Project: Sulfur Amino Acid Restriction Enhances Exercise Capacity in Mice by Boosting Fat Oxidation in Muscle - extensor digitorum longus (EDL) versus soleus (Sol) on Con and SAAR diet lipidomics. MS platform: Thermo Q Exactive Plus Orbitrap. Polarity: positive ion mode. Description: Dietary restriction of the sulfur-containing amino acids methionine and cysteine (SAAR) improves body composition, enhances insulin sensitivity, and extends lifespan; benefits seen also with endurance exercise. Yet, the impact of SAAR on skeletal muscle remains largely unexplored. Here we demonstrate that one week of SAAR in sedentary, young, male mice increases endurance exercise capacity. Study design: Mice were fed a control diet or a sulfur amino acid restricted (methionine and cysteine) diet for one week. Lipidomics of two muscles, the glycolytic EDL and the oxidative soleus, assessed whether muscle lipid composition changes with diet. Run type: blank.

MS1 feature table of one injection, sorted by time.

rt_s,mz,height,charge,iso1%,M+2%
621,453.317,5.0e4,-,-,-
621,538.519,4.9e4,-,-,-
621,446.310,4.0e4,-,-,-
621,520.332,3.8e4,-,-,-
621,564.358,3.2e4,-,-,-
621,367.172,3.1e4,-,-,-
622,721.584,2.2e5,1,50,-
622,772.691,1.5e5,1,54,-
622,744.660,1.3e5,1,43,-
622,798.707,1.2e5,1,41,-
622,482.456,7.6e4,-,-,-
622,667.603,6.0e4,-,-,-
622,488.357,4.4e4,-,-,-
622,500.336,4.0e4,-,-,-
622,253.252,3.7e4,-,-,-
622,640.549,3.5e4,-,-,-
622,460.290,3.4e4,-,-,-
622,495.272,3.2e4,-,-,-
624,757.654,1.5e5,1,45,-
624,552.534,1.1e5,-,-,-
624,695.665,1.0e5,-,-,-
624,439.349,6.3e4,-,-,-
624,431.336,5.0e4,-,-,-
624,584.524,4.4e4,-,-,-
624,273.166,4.4e4,-,-,-
624,682.596,4.4e4,-,-,-
624,404.263,3.9e4,-,-,-
624,399.346,3.7e4,-,-,-
624,692.015,3.5e4,-,-,-
624,335.293,3.4e4,-,-,-
624,766.529,3.2e4,-,-,-
624,340.259,3.2e4,-,-,-
625,465.429,1.5e5,1,35,-
625,582.545,4.8e4,-,-,-
625,619.881,4.0e4,-,-,-
625,335.221,3.7e4,-,-,-
625,510.357,3.7e4,-,-,-
627,697.644,7.2e4,-,-,-
627,740.597,6.7e4,-,-,-
627,532.384,3.9e4,-,-,-
627,490.336,3.9e4,-,-,-
627,286.310,3.4e4,-,-,-
627,490.300,3.1e4,-,-,-
628,737.615,8.1e4,1,46,-
628,672.504,7.2e4,-,-,-
628,491.392,4.2e4,-,-,-
628,547.287,4.2e4,-,-,-
628,441.187,4.0e4,-,-,-
628,502.336,3.5e4,-,-,-
630,397.367,1.0e5,-,-,-
630,705.635,9.2e4,-,-,-
630,500.430,5.5e4,-,-,-
630,337.966,4.5e4,-,-,-
630,594.943,3.5e4,-,-,-
630,518.331,3.2e4,-,-,-
631,366.108,7.2e4,-,-,-
631,584.472,6.7e4,-,-,-
631,442.388,6.1e4,-,-,-
631,414.393,5.5e4,-,-,-
631,365.265,5.2e4,-,-,-
631,305.156,4.3e4,-,-,-
631,376.232,3.5e4,-,-,-
631,353.156,3.2e4,-,-,-
631,460.326,3.2e4,-,-,-
631,343.172,2.9e4,-,-,-
633,783.551,7.9e4,-,-,-
633,637.468,4.9e4,-,-,-
633,448.289,4.2e4,-,-,-
633,396.331,4.0e4,-,-,-
633,443.182,3.9e4,-,-,-
633,297.130,3.5e4,-,-,-
633,786.743,2.9e4,-,-,-
634,266.172,2.4e5,-,-,-
634,459.415,1.9e5,1,37,-
634,468.379,1.3e5,-,-,-
634,362.302,1.3e5,-,-,-
634,250.177,1.3e5,-,-,-
634,923.196,1.2e5,1,52,-
634,793.626,1.1e5,1,66,-
634,487.446,8.2e4,-,-,-
634,517.421,8.0e4,-,-,-
634,279.231,7.3e4,-,-,-
634,363.252,7.3e4,-,-,-
634,445.399,5.7e4,-,-,-
634,730.680,5.4e4,-,-,-
634,299.257,4.9e4,-,-,-
634,251.180,4.8e4,-,-,-
634,648.572,4.6e4,-,-,-
634,624.235,4.4e4,-,-,-
634,419.225,4.0e4,-,-,-
634,558.420,3.9e4,-,-,-
635,306.276,1.5e5,-,-,-
635,424.281,1.2e5,-,-,-
635,761.537,9.4e4,2,82,-
635,531.436,6.6e4,-,-,-
635,502.409,6.0e4,-,-,-
635,790.587,5.7e4,-,-,-
635,311.145,4.6e4,-,-,-
635,341.174,4.3e4,-,-,-
635,554.513,4.0e4,-,-,-
635,788.609,3.8e4,-,-,-
635,450.269,3.4e4,-,-,-
637,796.785,1.4e5,1,54,-
637,436.399,1.3e5,-,-,-
637,688.498,1.1e5,-,-,-
637,810.801,7.2e4,-,-,-
637,545.452,7.0e4,-,-,-
637,419.372,6.7e4,-,-,-
637,399.325,6.4e4,-,-,-
637,693.455,5.7e4,-,-,-
637,767.732,5.5e4,-,-,-
637,628.477,5.2e4,-,-,-
637,646.378,4.2e4,-,-,-
637,610.576,4.0e4,-,-,-
637,570.508,3.8e4,-,-,-
637,484.435,3.8e4,-,-,-
637,673.587,3.7e4,-,-,-
638,334.310,2.0e5,1,24,-
638,540.498,9.7e4,1,53,-
638,523.472,6.8e4,-,-,-
638,272.294,3.7e4,-,-,-
638,571.460,3.5e4,-,-,-
640,739.525,9.3e4,2,81,-
640,356.291,5.6e4,-,-,-
640,711.637,5.4e4,-,-,-
640,804.718,4.1e4,-,-,-
640,700.557,3.5e4,-,-,-
640,478.863,3.3e4,-,-,-
641,473.281,1.1e5,-,-,-
641,846.763,1.0e5,1,46,-
641,477.466,8.0e4,-,-,-
641,560.386,6.5e4,-,-,-
641,825.718,6.1e4,-,-,-
641,422.359,6.0e4,-,-,-
641,400.320,5.0e4,-,-,-
641,446.274,4.2e4,-,-,-
641,690.019,3.7e4,-,-,-
643,610.540,4.7e4,-,-,-
643,522.436,4.4e4,-,-,-
644,701.020,5.8e4,-,-,-
644,399.346,5.6e4,-,-,-
644,416.372,5.1e4,-,-,-
644,309.130,3.7e4,-,-,-
644,290.268,3.6e4,-,-,-
644,660.488,3.0e4,-,-,-
645,717.511,9.1e4,2,109,-
645,542.477,5.1e4,-,-,-
645,615.454,4.7e4,-,-,-
645,430.258,4.4e4,-,-,-
647,431.242,6.1e4,-,-,-
647,446.310,4.2e4,-,-,-
647,298.310,4.0e4,-,-,-
647,273.166,3.7e4,-,-,-
647,727.613,3.3e4,-,-,-
648,392.372,8.7e4,-,-,-
648,354.336,5.4e4,-,-,-
648,419.235,5.0e4,-,-,-
648,582.508,2.9e4,-,-,-
650,293.283,2.0e5,1,21,-
650,705.634,9.9e4,-,-,-
650,695.499,9.9e4,2,73,-
650,375.346,7.2e4,-,-,-
650,267.267,6.0e4,-,-,-
650,847.180,5.3e4,-,-,-
650,659.481,5.2e4,-,-,-
650,490.337,3.9e4,-,-,-
650,527.434,3.5e4,-,-,-
650,766.530,3.4e4,-,-,-
650,420.258,3.0e4,-,-,-
651,285.278,5.1e4,-,-,-
651,329.156,5.0e4,-,-,-
651,432.295,4.7e4,-,-,-
651,340.259,3.6e4,-,-,-
651,438.226,3.0e4,-,-,-
653,551.239,6.9e4,-,-,-
653,339.325,5.4e4,-,-,-
653,283.114,5.3e4,-,-,-
653,321.239,5.1e4,-,-,-
653,472.217,4.9e4,-,-,-
653,404.263,4.5e4,-,-,-
653,444.295,4.0e4,-,-,-
653,506.332,3.8e4,-,-,-
653,436.253,3.6e4,-,-,-
653,502.337,3.6e4,-,-,-
653,397.270,3.4e4,-,-,-
653,687.604,3.2e4,-,-,-
653,301.140,3.1e4,-,-,-
654,619.917,1.6e5,-,-,-
654,341.156,8.7e4,-,-,-
654,734.096,8.5e4,-,-,-
654,673.486,7.7e4,2,64,-
654,282.221,6.5e4,-,-,-
654,446.289,5.5e4,-,-,-
654,425.213,5.1e4,-,-,-
654,360.207,5.0e4,-,-,-
654,645.627,4.9e4,-,-,-
654,553.389,4.6e4,-,-,-
654,379.129,4.1e4,-,-,-
654,528.425,4.0e4,-,-,-
654,458.310,3.9e4,-,-,-
654,690.019,3.8e4,-,-,-
654,500.336,3.7e4,-,-,-
654,654.566,3.7e4,-,-,-
654,414.320,3.6e4,-,-,-
654,442.425,3.3e4,-,-,-
654,301.211,3.1e4,-,-,-
655,794.154,1.9e5,1,40,-
655,401.340,1.6e5,1,32,-
655,402.336,8.9e4,-,-,-
655,293.207,6.0e4,-,-,-
655,323.146,5.6e4,-,-,-
655,253.104,5.1e4,-,-,-
655,571.428,4.6e4,-,-,-
655,448.289,4.2e4,-,-,-
655,419.225,4.1e4,-,-,-
655,964.712,4.1e4,-,-,-
655,263.164,3.9e4,-,-,-
655,689.019,3.9e4,-,-,-
655,297.242,3.4e4,-,-,-
655,281.099,3.2e4,-,-,-
657,619.881,5.3e4,-,-,-
657,488.321,4.1e4,-,-,-
657,692.015,3.8e4,-,-,-
657,532.348,3.7e4,-,-,-
657,524.452,3.3e4,-,-,-
658,651.473,8.7e4,-,-,-
658,432.331,7.2e4,-,-,-
658,762.680,6.7e4,-,-,-
658,594.972,5.9e4,-,-,-
658,325.161,4.5e4,-,-,-
658,386.231,3.9e4,-,-,-
658,274.273,3.8e4,-,-,-
658,483.234,3.7e4,-,-,-
658,620.920,3.6e4,-,-,-
660,424.217,1.1e5,-,-,-
660,568.529,5.0e4,-,-,-
660,526.482,5.0e4,-,-,-
660,558.326,4.2e4,-,-,-
660,353.156,4.2e4,-,-,-
661,414.429,1.1e5,-,-,-
661,418.279,4.6e4,-,-,-
661,518.332,4.4e4,-,-,-
661,413.231,3.8e4,-,-,-
661,418.243,3.7e4,-,-,-
661,375.181,3.6e4,-,-,-
661,672.504,3.5e4,-,-,-
661,571.460,3.1e4,-,-,-
663,439.229,3.8e4,-,-,-
663,460.326,3.8e4,-,-,-
663,371.100,3.6e4,-,-,-
663,454.373,3.5e4,-,-,-
664,533.884,1.4e5,-,-,-
664,709.024,7.7e4,-,-,-
664,629.962,7.1e4,-,-,-
664,331.320,6.3e4,-,-,-
664,430.388,4.1e4,-,-,-
664,290.159,4.0e4,-,-,-
664,532.411,3.6e4,-,-,-
664,379.130,3.2e4,-,-,-
664,612.503,2.9e4,-,-,-
665,557.208,2.4e5,1,17,-
665,716.627,5.5e4,-,-,-
665,798.707,5.3e4,-,-,-
665,557.893,4.3e4,-,-,-
665,562.163,4.3e4,-,-,-
665,707.028,4.1e4,-,-,-
665,681.995,4.0e4,-,-,-
665,656.529,3.2e4,-,-,-
667,418.352,5.8e4,-,-,-
667,474.305,4.6e4,-,-,-
667,532.384,4.1e4,-,-,-
667,799.666,4.1e4,-,-,-
667,558.420,3.7e4,-,-,-
667,376.232,3.6e4,-,-,-
667,624.555,3.2e4,-,-,-
667,436.254,3.0e4,-,-,-
668,313.273,1.3e5,-,-,-
668,510.487,5.8e4,-,-,-
668,476.321,4.8e4,-,-,-
668,528.498,4.3e4,-,-,-
668,312.325,3.9e4,-,-,-
670,423.307,1.3e5,-,-,-
670,326.313,4.5e4,-,-,-
670,347.291,4.0e4,-,-,-
670,403.232,3.6e4,-,-,-
670,552.534,3.5e4,-,-,-
670,429.339,3.4e4,-,-,-
671,505.461,4.6e4,-,-,-
671,441.187,4.5e4,-,-,-
671,829.757,3.6e4,-,-,-
671,598.539,3.5e4,-,-,-
671,464.300,3.4e4,-,-,-
671,700.557,3.2e4,-,-,-
673,460.289,4.7e4,-,-,-
673,381.383,3.9e4,-,-,-
673,488.321,3.8e4,-,-,-
673,665.572,3.8e4,-,-,-
674,256.263,9.3e4,-,-,-
674,752.565,4.7e4,-,-,-
674,354.336,4.7e4,-,-,-
674,280.263,4.3e4,-,-,-
674,710.024,4.2e4,-,-,-
674,488.357,4.1e4,-,-,-
674,442.425,3.7e4,-,-,-
674,252.167,3.6e4,-,-,-
674,483.408,3.5e4,-,-,-
674,799.767,3.5e4,-,-,-
674,478.864,3.1e4,-,-,-
674,591.428,2.5e4,-,-,-
675,725.518,3.5e4,-,-,-
675,558.326,3.5e4,-,-,-
677,546.487,8.9e4,-,-,-
677,532.274,3.7e4,-,-,-
677,964.712,3.5e4,-,-,-
678,435.419,6.8e4,-,-,-
678,518.259,5.0e4,-,-,-
678,682.597,5.0e4,-,-,-
678,267.195,4.1e4,-,-,-
678,286.310,3.8e4,-,-,-
678,430.279,3.6e4,-,-,-
678,547.403,3.3e4,-,-,-
680,311.294,9.1e4,-,-,-
680,537.487,5.6e4,-,-,-
680,371.326,5.0e4,-,-,-
680,655.998,5.0e4,-,-,-
680,691.979,4.9e4,-,-,-
680,785.731,4.3e4,-,-,-
680,430.352,4.2e4,-,-,-
681,489.427,1.5e5,1,37,-
681,739.594,1.0e5,-,-,-
681,467.445,9.0e4,-,-,-
681,554.513,6.0e4,-,-,-
681,571.428,4.6e4,-,-,-
681,444.331,4.2e4,-,-,-
681,557.894,3.9e4,-,-,-
681,297.242,3.5e4,-,-,-
681,580.566,3.3e4,-,-,-
681,464.284,2.9e4,-,-,-
681,336.201,2.8e4,-,-,-
681,462.146,2.8e4,-,-,-
683,454.461,2.2e5,1,28,-
683,324.325,1.7e5,-,-,-
683,524.503,1.0e5,-,-,-
683,624.591,5.2e4,-,-,-
683,500.336,4.6e4,-,-,-
683,297.130,4.6e4,-,-,-
683,353.340,4.3e4,-,-,-
683,432.258,4.3e4,-,-,-
683,443.182,3.9e4,-,-,-
683,708.027,3.3e4,-,-,-
684,308.143,1.4e5,-,-,-
684,507.476,1.1e5,-,-,-
684,449.434,7.7e4,-,-,-
684,459.416,6.4e4,-,-,-
684,566.550,3.7e4,-,-,-
684,476.285,3.7e4,-,-,-
684,848.628,3.7e4,-,-,-
684,744.581,3.5e4,-,-,-
684,584.524,2.9e4,-,-,-
685,594.581,9.3e4,1,56,-
685,409.330,5.4e4,-,-,-
685,420.245,4.2e4,-,-,-
687,629.560,7.5e4,-,-,-
687,478.279,7.4e4,-,-,-
687,298.310,5.2e4,-,-,-
687,731.683,4.8e4,-,-,-
687,602.353,4.2e4,-,-,-
688,408.310,8.3e4,-,-,-
688,813.490,5.7e4,-,-,-
688,397.182,4.2e4,-,-,-
688,690.018,4.1e4,-,-,-
690,495.268,2.3e5,1,24,-
690,536.394,2.3e5,1,36,-
690,480.367,2.2e5,1,35,-
690,391.036,2.0e5,1,26,-
690,391.532,2.0e5,2,26,-
690,520.435,1.6e5,1,29,-
690,550.409,1.5e5,1,43,-
690,506.383,1.2e5,1,50,-
690,532.399,1.0e5,-,-,-
690,673.586,9.7e4,-,-,-
690,819.515,9.6e4,1,48,-
690,473.337,8.2e4,-,-,-
690,755.578,6.7e4,-,-,-
690,283.008,6.6e4,-,-,-
690,705.629,6.2e4,-,-,-
690,341.174,4.8e4,-,-,-
691,391.527,1.1e5,-,-,-
691,531.270,8.6e4,-,-,-
691,667.601,5.3e4,-,-,-
691,360.207,4.6e4,-,-,-
691,396.331,4.2e4,-,-,-
693,518.383,2.0e5,1,31,-
693,422.325,1.6e5,1,41,-
693,372.256,1.4e5,-,-,-
693,513.411,7.7e4,-,-,-
693,564.425,7.2e4,-,-,-
693,491.429,6.4e4,-,-,-
693,334.185,6.2e4,-,-,-
693,574.315,5.7e4,-,-,-
